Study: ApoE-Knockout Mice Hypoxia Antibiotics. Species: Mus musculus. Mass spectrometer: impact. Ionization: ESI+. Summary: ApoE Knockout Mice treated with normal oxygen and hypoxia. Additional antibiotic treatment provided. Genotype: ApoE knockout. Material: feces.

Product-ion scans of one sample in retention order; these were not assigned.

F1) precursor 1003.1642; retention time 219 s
mz  Rel. Int.
104.1062  45.3
184.0730  48.5
459.2477  29.0
460.2514  5.5
496.3395  100.0
497.3399  30.0
498.3485  6.7
518.3220  86.3
519.3238  32.3
991.6720  18.2

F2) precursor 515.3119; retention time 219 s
mz  Rel. Int.
86.0966  4.4
104.1066  46.2
146.9818  26.9
184.0741  3.4
313.2735  28.4
314.2777  3.4
415.2225  4.0
459.2474  100.0
460.2523  12.4
478.3271  4.0

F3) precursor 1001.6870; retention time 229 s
mz  Rel. Int.
104.1073  25.0
184.0737  30.2
480.3435  68.6
481.3469  20.9
482.3541  6.7
504.3397  6.1
522.3542  100.0
523.3568  28.0
524.3610  6.9
1001.6896  10.9

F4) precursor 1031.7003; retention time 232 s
mz  Rel. Int.
104.1064  41.8
184.0734  64.9
510.3553  100.0
511.3589  25.4
512.3619  7.1
522.3538  97.9
523.3561  29.7
524.3610  8.2
544.3386  9.3
1031.6990  22.6

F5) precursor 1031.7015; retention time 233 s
mz  Rel. Int.
104.1058  32.9
184.0734  63.6
485.2665  8.6
510.3542  100.0
511.3571  23.0
522.3531  98.3
523.3579  28.5
524.3616  8.2
544.3391  12.1
1031.6995  26.4

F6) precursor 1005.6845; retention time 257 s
mz  Rel. Int.
104.1061  17.8
184.0735  43.9
185.0754  3.2
506.3555  8.5
524.2679  4.0
524.3702  100.0
525.3005  3.0
525.3724  31.6
526.3768  6.4
546.3529  6.0

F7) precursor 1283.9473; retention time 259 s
mz  Rel. Int.
104.1063  7.0
184.0731  100.0
185.0777  7.7
524.3696  42.6
525.3754  11.1
546.3528  2.7
760.5842  34.0
761.5851  15.4
762.5940  4.5
1283.9470  17.1

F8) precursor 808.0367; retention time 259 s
mz  Rel. Int.
104.1059  48.4
146.9790  19.2
184.0723  28.0
341.3027  8.2
487.2775  100.0
488.2837  21.0
489.2800  7.5
546.3517  98.0
547.3543  30.7
548.3530  7.7

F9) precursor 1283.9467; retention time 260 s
mz  Rel. Int.
104.1069  7.4
184.0730  100.0
185.0763  6.1
524.3702  40.1
525.3743  10.1
546.3530  3.8
760.5831  26.9
761.5880  13.8
762.5864  5.0
1283.9487  12.5

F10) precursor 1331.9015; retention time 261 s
mz  Rel. Int.
104.1073  31.2
366.1393  6.6
487.2780  22.0
488.2881  5.9
524.3677  8.8
546.3527  100.0
547.3556  28.7
548.3600  8.2
1069.7137  30.3
1070.7141  9.2

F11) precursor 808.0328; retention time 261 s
mz  Rel. Int.
104.1072  45.2
105.1116  9.1
146.9831  13.0
184.0729  50.2
487.2799  100.0
488.2815  27.3
489.2796  9.3
546.3534  71.9
547.3554  24.9
749.5068  13.3

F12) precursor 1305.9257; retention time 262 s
mz  Rel. Int.
104.1064  38.0
184.0717  19.3
487.2783  24.9
546.3521  100.0
547.3544  26.7
599.5006  15.4
723.4936  26.3
782.5615  76.4
783.5707  29.0
1305.9216  31.7

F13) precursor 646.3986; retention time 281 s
mz  Rel. Int.
165.0895  4.6
184.0723  5.5
187.0734  3.0
199.0217  15.2
469.3635  100.0
470.3677  47.3
471.3698  6.1
627.3760  2.7
644.0156  2.6
646.3931  8.1

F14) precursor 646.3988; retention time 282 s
mz  Rel. Int.
166.0958  3.5
184.0738  8.2
199.0215  15.3
200.0228  4.1
468.3600  4.8
469.3634  100.0
470.3715  32.4
471.3750  6.0
627.3911  5.6
646.4006  5.5

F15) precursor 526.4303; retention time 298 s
mz  Rel. Int.
86.0944  11.9
89.0601  12.8
104.1085  12.5
124.9987  23.4
133.0853  34.3
184.0726  100.0
195.1189  12.1
283.1743  10.9
327.2015  34.1
341.3031  15.2

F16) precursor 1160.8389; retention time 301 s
mz  Rel. Int.
146.9812  28.9
184.0722  6.7
577.5171  9.3
599.5007  25.8
600.5052  8.4
723.4906  32.9
724.4951  14.8
782.5662  100.0
783.5679  39.2
784.5710  13.6

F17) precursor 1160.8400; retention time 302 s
mz  Rel. Int.
146.9819  44.8
184.0709  20.2
599.4951  21.3
600.5153  15.2
723.4946  32.4
724.4945  14.3
782.5605  100.0
783.5688  55.9
784.5764  17.6
808.5855  15.7

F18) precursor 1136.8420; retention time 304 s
mz  Rel. Int.
146.9812  26.7
577.5168  8.7
599.5034  19.9
600.5002  8.7
723.4972  22.7
724.4971  16.3
782.5676  100.0
783.5704  44.2
784.5760  13.3
785.5890  8.2

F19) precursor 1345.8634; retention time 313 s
mz  Rel. Int.
138.0517  6.2
186.0762  26.3
187.0788  5.2
204.0868  57.7
205.0907  12.0
366.1382  100.0
367.1404  14.0
656.6295  6.1
782.5613  8.1
818.6780  4.6

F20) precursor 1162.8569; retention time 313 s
mz  Rel. Int.
146.9828  30.8
184.0729  60.2
599.5074  21.4
600.5104  16.8
723.4921  22.0
724.4901  31.9
782.5638  100.0
783.3251  17.3
783.5661  40.1
784.5728  18.1

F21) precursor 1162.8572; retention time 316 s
mz  Rel. Int.
146.9828  38.8
164.9909  7.8
184.0742  11.1
599.5031  21.0
600.4991  11.8
723.4938  42.8
724.4925  20.2
782.5665  100.0
783.5717  57.3
784.5723  18.3

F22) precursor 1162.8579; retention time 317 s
mz  Rel. Int.
146.9817  31.8
184.0739  16.5
577.5120  17.2
599.4961  28.3
600.5059  14.7
723.4921  53.3
724.4919  13.1
782.5670  100.0
783.5689  54.4
784.5715  22.8

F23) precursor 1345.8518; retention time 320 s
mz  Rel. Int.
126.0546  9.4
138.0543  9.4
186.0756  40.9
204.0870  70.6
205.0850  9.6
366.1381  100.0
367.1426  12.4
368.1474  7.3
656.6113  11.8
782.5577  12.5

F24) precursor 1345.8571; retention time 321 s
mz  Rel. Int.
126.0542  10.6
138.0536  11.7
144.0635  11.2
186.0756  44.5
204.0873  88.7
366.1393  100.0
367.1430  22.2
368.1402  8.5
723.4913  11.9
782.5659  18.1

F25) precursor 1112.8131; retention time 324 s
mz  Rel. Int.
146.9798  51.4
184.0753  18.5
578.5287  21.8
599.4910  30.7
600.5037  24.9
723.4850  26.0
724.4957  28.7
782.5682  100.0
783.5668  73.5
784.5750  20.7

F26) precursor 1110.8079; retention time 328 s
mz  Rel. Int.
146.9818  33.7
164.9909  6.6
577.5199  6.8
599.5008  20.4
600.5039  10.9
723.4897  35.6
724.4929  9.8
782.5652  100.0
783.5697  53.3
784.5757  12.5

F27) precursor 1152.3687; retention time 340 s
mz  Rel. Int.
146.9797  9.8
184.0731  100.0
599.5031  17.8
600.5090  9.6
723.4927  16.1
756.5527  8.2
760.5845  23.7
761.5802  9.9
782.5684  40.9
783.5603  27.8

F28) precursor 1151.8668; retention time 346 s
mz  Rel. Int.
146.9823  16.2
184.0732  100.0
185.0799  13.4
198.0933  11.3
723.4917  19.6
756.5486  12.4
760.5829  35.3
761.5862  13.0
782.5657  55.2
783.5744  21.5

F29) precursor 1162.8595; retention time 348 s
mz  Rel. Int.
86.0976  11.7
146.9820  22.3
184.0727  48.3
599.4989  15.1
600.5085  15.6
723.4902  28.1
724.4880  19.5
782.5663  100.0
783.5651  46.5
784.5760  15.9

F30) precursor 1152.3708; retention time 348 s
mz  Rel. Int.
146.9799  14.5
184.0730  100.0
204.0892  10.7
577.5223  8.7
723.4904  10.6
724.4900  10.0
760.5861  9.4
761.5828  11.1
782.5644  32.8
783.5646  13.3
